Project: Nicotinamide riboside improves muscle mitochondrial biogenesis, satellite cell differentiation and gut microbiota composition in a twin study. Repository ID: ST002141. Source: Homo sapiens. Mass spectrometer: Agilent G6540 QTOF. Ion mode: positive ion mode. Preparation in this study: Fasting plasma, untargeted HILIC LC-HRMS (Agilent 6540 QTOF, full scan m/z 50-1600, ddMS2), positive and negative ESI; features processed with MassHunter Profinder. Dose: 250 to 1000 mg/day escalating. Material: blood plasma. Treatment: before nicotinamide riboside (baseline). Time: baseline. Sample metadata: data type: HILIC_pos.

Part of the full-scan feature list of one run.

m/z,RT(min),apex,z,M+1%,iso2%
158.964,6.19,4.2e2,-,-,-
229.198,6.20,5.8e2,-,-,-
413.267,6.20,5.5e2,-,-,-
333.297,6.20,5.1e2,-,-,-
243.206,6.20,4.7e2,-,-,-
708.499,6.20,4.2e2,1,69,-
584.474,6.22,7.3e2,-,-,-
125.986,6.22,4.5e2,-,-,-
90.935,6.22,4.4e2,-,-,-
556.441,6.23,1.1e3,-,-,-
383.399,6.23,1.0e3,-,-,-
276.195,6.23,7.8e2,-,-,-
150.112,6.23,6.6e2,-,-,-
311.314,6.23,5.8e2,-,-,-
428.338,6.23,5.1e2,-,-,-
289.293,6.23,4.4e2,-,-,-
391.284,6.24,2.4e3,-,-,-
336.319,6.24,5.5e2,-,-,-
182.962,6.24,4.4e2,-,-,-
675.672,6.24,3.9e2,-,-,-
142.948,6.24,3.8e2,-,-,-
227.173,6.25,7.6e2,-,-,-
288.290,6.26,1.4e3,-,-,-
162.076,6.26,9.4e2,-,-,-
223.989,6.26,5.7e2,-,-,-
708.511,6.26,4.4e2,-,-,-
266.222,6.26,4.3e2,-,-,-
408.368,6.27,1.2e3,-,-,-
208.134,6.27,7.2e2,-,-,-
171.148,6.27,4.0e2,-,-,-
398.373,6.27,3.8e2,-,-,-
359.091,6.29,1.3e3,-,-,-
644.492,6.29,4.4e2,-,-,-
365.106,6.30,2.5e3,-,-,-
499.147,6.30,6.2e2,-,-,-
495.134,6.30,5.9e2,-,-,-
349.064,6.30,5.4e2,-,-,-
679.509,6.30,4.5e2,-,-,-
643.271,6.30,3.9e2,-,-,-
342.062,6.31,2.6e3,-,-,-
346.058,6.31,2.1e3,-,-,-
151.048,6.31,2.1e3,-,-,-
347.065,6.31,1.9e3,-,-,-
477.161,6.31,1.9e3,-,-,-
184.144,6.31,1.8e3,-,-,-
152.033,6.31,1.3e3,-,-,-
488.131,6.31,1.3e3,1,25,-
337.109,6.31,1.2e3,-,-,-
369.047,6.31,1.1e3,-,-,-
252.098,6.31,1.1e3,-,-,-
510.114,6.31,9.7e2,-,-,-
578.101,6.31,7.5e2,-,-,-
682.156,6.31,7.1e2,-,-,-
371.048,6.31,6.1e2,-,-,-
453.397,6.31,5.8e2,-,-,-
381.078,6.31,4.0e2,-,-,-
410.049,6.32,2.4e3,1,37,-
478.037,6.32,2.0e3,1,48,-
331.093,6.32,1.4e3,-,-,-
809.522,6.32,1.0e3,1,59,-
540.236,6.32,8.9e2,-,-,-
132.077,6.32,7.8e2,-,-,-
416.146,6.32,7.0e2,-,-,-
353.071,6.32,4.0e2,-,-,-
196.145,6.33,7.1e2,-,-,-
565.567,6.33,5.2e2,-,-,-
170.128,6.33,5.1e2,-,-,-
152.118,6.33,4.7e2,-,-,-
363.306,6.33,4.7e2,-,-,-
165.112,6.33,4.5e2,-,-,-
262.253,6.33,4.0e2,-,-,-
311.313,6.35,4.8e2,-,-,-
266.222,6.35,4.1e2,-,-,-
104.070,6.36,1.6e3,-,-,-
288.290,6.36,1.5e3,-,-,-
336.316,6.36,8.3e2,-,-,-
395.357,6.36,6.5e2,-,-,-
378.322,6.36,5.4e2,-,-,-
190.118,6.37,2.1e3,-,-,-
248.112,6.37,7.9e2,-,-,-
436.338,6.38,7.6e2,-,-,-
664.453,6.38,6.1e2,-,-,-
272.236,6.38,5.8e2,-,-,-
384.405,6.38,4.1e2,-,-,-
112.039,6.39,5.6e2,-,-,-
493.086,6.40,6.4e2,-,-,-
708.507,6.40,4.5e2,-,-,-
615.488,6.40,4.2e2,-,-,-
208.134,6.40,3.9e2,-,-,-
736.988,6.41,1.4e3,-,-,-
735.984,6.41,9.8e2,-,-,-
500.046,6.41,9.6e2,-,-,-
116.034,6.41,5.8e2,-,-,-
1083.997,6.41,4.9e2,-,-,-
162.077,6.41,4.6e2,-,-,-
478.062,6.42,2.6e3,-,-,-
87.055,6.42,2.6e3,-,-,-
1061.015,6.42,2.1e3,1,43,16
824.071,6.42,2.1e3,1,41,-
145.076,6.42,8.1e2,-,-,-
823.068,6.42,6.5e2,-,-,-
425.367,6.42,5.2e2,-,-,-
887.507,6.42,4.3e2,-,-,-
289.292,6.42,4.0e2,-,-,-
1436.955,6.43,1.7e3,-,-,-
1059.008,6.43,1.5e3,-,-,-
1438.962,6.43,1.4e3,1,57,-
1406.021,6.43,1.3e3,1,96,-
132.066,6.43,9.6e2,-,-,-
195.186,6.43,4.4e2,-,-,-
336.323,6.43,4.2e2,-,-,-
345.022,6.44,2.1e3,-,-,-
1384.038,6.44,2.0e3,1,80,35
150.076,6.44,1.6e3,-,-,-
1383.033,6.44,1.4e3,-,-,-
716.010,6.44,1.0e3,1,39,-
1382.030,6.44,7.2e2,-,-,-
1435.960,6.44,7.1e2,-,-,-
1404.018,6.44,6.3e2,1,138,-
1075.982,6.44,6.1e2,-,-,-
285.297,6.44,4.8e2,-,-,-
1090.945,6.44,4.6e2,-,-,-
1381.031,6.44,4.5e2,-,-,-
141.101,6.44,4.0e2,-,-,-
372.348,6.44,3.9e2,-,-,-
1074.971,6.44,3.9e2,-,-,-
1036.027,6.45,1.4e3,-,-,-
114.055,6.45,9.2e2,-,-,-
571.459,6.45,6.4e2,-,-,-
1382.040,6.45,6.3e2,-,-,-
703.515,6.45,5.5e2,-,-,-
1035.027,6.45,5.4e2,-,-,-
876.023,6.45,4.8e2,-,-,-
1064.992,6.45,4.6e2,-,-,-
1427.002,6.45,4.6e2,-,-,-
1460.936,6.45,4.2e2,-,-,-
1437.960,6.46,1.7e3,-,-,-
787.949,6.46,7.6e2,-,-,-
212.146,6.46,6.6e2,-,-,-
317.085,6.46,6.5e2,-,-,-
58.064,6.46,4.5e2,-,-,-
675.676,6.46,4.1e2,-,-,-
1233.015,6.46,4.1e2,2,87,-
1091.949,6.47,9.4e2,1,89,61
786.957,6.47,6.8e2,-,-,-
146.081,6.47,5.7e2,-,-,-
247.093,6.47,5.1e2,-,-,-
639.109,6.47,4.9e2,-,-,-
243.137,6.47,4.7e2,-,-,-
90.935,6.47,4.4e2,-,-,-
303.029,6.47,4.3e2,-,-,-
712.000,6.47,4.1e2,-,-,-
344.013,6.48,1.1e3,-,-,-
311.123,6.48,8.5e2,-,-,-
1058.011,6.48,8.2e2,-,-,-
226.161,6.48,7.3e2,-,-,-
1408.025,6.48,6.3e2,-,-,-
381.986,6.48,5.9e2,-,-,-
273.041,6.48,5.8e2,-,-,-
316.322,6.48,5.7e2,-,-,-
730.975,6.48,4.8e2,-,-,-
1076.991,6.48,4.6e2,-,-,-
257.224,6.48,4.4e2,-,-,-
876.518,6.48,4.1e2,-,-,-
275.038,6.48,4.1e2,-,-,-
1113.934,6.48,3.9e2,-,-,-
690.022,6.50,1.3e3,-,-,-
1459.951,6.50,4.4e2,-,-,-
203.103,6.50,4.3e2,-,-,-
1154.929,6.50,3.9e2,-,-,-
1082.995,6.51,8.2e2,-,-,-
713.002,6.51,8.1e2,-,-,-
336.316,6.51,6.6e2,-,-,-
367.991,6.52,2.1e3,-,-,-
284.295,6.52,1.3e3,-,-,-
109.076,6.52,9.0e2,-,-,-
125.070,6.52,5.1e2,-,-,-
468.090,6.52,5.1e2,-,-,-
134.080,6.52,4.1e2,-,-,-
56.049,6.52,4.1e2,-,-,-
487.947,6.53,1.3e3,-,-,-
1081.989,6.53,7.5e2,-,-,-
809.930,6.53,3.9e2,-,-,-
300.201,6.53,3.9e2,-,-,-
343.295,6.53,3.8e2,-,-,-
232.014,6.54,8.5e2,-,-,-
436.342,6.54,8.3e2,-,-,-
566.077,6.54,6.9e2,-,-,-
370.002,6.54,6.9e2,-,-,-
1080.989,6.54,5.8e2,-,-,-
288.157,6.54,4.3e2,-,-,-
157.133,6.54,4.0e2,-,-,-
544.094,6.55,1.9e3,-,-,-
521.105,6.55,1.6e3,-,-,-
867.112,6.55,1.6e3,1,71,-
113.071,6.55,1.6e3,-,-,-
70.065,6.55,9.8e2,-,-,-
890.102,6.55,9.7e2,-,-,-
889.097,6.55,9.7e2,-,-,-
543.086,6.55,9.1e2,-,-,-
